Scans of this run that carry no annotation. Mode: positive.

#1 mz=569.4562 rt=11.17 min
<peaks>
95.0853: 3
105.0684: 6
265.2683: 7
267.2946: 14
278.2864: 5
279.2899: 33
326.2724: 21
551.5193: 100
</peaks>

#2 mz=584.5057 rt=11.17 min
<peaks>
145.0650: 45
195.0457: 13
302.3055: 49
308.2616: 66
308.2715: 82
326.2744: 17
566.5333: 100
</peaks>

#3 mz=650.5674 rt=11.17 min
<peaks>
81.0680: 3
179.1217: 20
241.1877: 6
304.2635: 19
334.2395: 30
352.2503: 34
381.2950: 21
383.3925: 14
388.3593: 100
509.4866: 16
591.4882: 27
609.3198: 27
609.3417: 14
609.3626: 9
</peaks>

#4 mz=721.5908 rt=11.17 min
<peaks>
117.0677: 4
304.2573: 12
357.3024: 4
385.3212: 10
386.3263: 6
387.3306: 3
401.3555: 6
403.3573: 18
404.3697: 10
666.5842: 5
667.6020: 5
668.5767: 30
668.6077: 100
686.6130: 8
686.6381: 13
703.7070: 11
704.6083: 28
721.5918: 92
</peaks>

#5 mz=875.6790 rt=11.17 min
<peaks>
195.0373: 31
307.1306: 9
364.3572: 10
381.3791: 13
385.3392: 7
387.3242: 17
645.6058: 9
645.6321: 91
663.6373: 18
681.6464: 100
681.6884: 18
721.6188: 28
857.6697: 15
875.6694: 35
</peaks>

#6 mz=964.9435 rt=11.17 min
<peaks>
365.3649: 13
381.3909: 7
382.3800: 10
645.6033: 5
645.6271: 42
645.6689: 5
646.6225: 100
663.6360: 10
663.6773: 2
664.6437: 26
928.8920: 11
928.9091: 3
928.9400: 4
946.8803: 1
946.8966: 9
946.9124: 15
</peaks>

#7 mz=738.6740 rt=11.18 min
<peaks>
70.0683: 3
100.1147: 4
105.0732: 4
115.0872: 6
187.1569: 5
201.1646: 4
328.2521: 4
355.3029: 30
381.3852: 8
384.3246: 100
401.3543: 44
401.3882: 7
549.4749: 8
647.6508: 19
665.5961: 46
665.6348: 17
665.6567: 16
675.6733: 4
693.7029: 7
703.6174: 20
703.6339: 7
721.6348: 39
</peaks>

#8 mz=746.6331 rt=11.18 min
<peaks>
105.0699: 1
355.3018: 4
384.3254: 35
401.3524: 30
665.5958: 100
666.6030: 1
669.6204: 2
683.6063: 22
687.6293: 1
701.6166: 49
</peaks>

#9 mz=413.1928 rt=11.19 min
<peaks>
40.9658: 1
82.9451: 3
107.0861: 1
189.0126: 3
413.1882: 100
</peaks>

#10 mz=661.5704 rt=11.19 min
<peaks>
89.0598: 2
136.0613: 11
323.2530: 13
661.5670: 100
</peaks>

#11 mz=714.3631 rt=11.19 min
<peaks>
105.0685: 20
107.0475: 12
133.0649: 15
147.0788: 22
163.0762: 36
177.0911: 23
205.1173: 19
259.1064: 12
384.3231: 41
385.3398: 26
386.3396: 51
402.3521: 15
403.3615: 15
414.3691: 43
415.3586: 27
637.2719: 14
669.6296: 22
679.3056: 25
696.5754: 15
696.6077: 25
696.6428: 100
714.3556: 96
</peaks>

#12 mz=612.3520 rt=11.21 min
<peaks>
73.0477: 29
133.0647: 36
145.0635: 22
147.0794: 32
163.0787: 33
181.0841: 27
221.0887: 27
223.0863: 31
223.1302: 16
266.9969: 46
268.9965: 34
281.0519: 44
283.0487: 22
327.1644: 33
355.0597: 43
355.0769: 22
356.0636: 14
357.0708: 100
371.1030: 14
402.9754: 22
417.0343: 22
491.0602: 16
</peaks>

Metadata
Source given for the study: unidentified soil organisms
Mass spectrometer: TripleTOF 5600
Material: soil
Method: positive mode, TripleTOF 5600
Dataset: Nitrogen deposition soil samples
Tags: untargeted soil metabolomics
MassIVE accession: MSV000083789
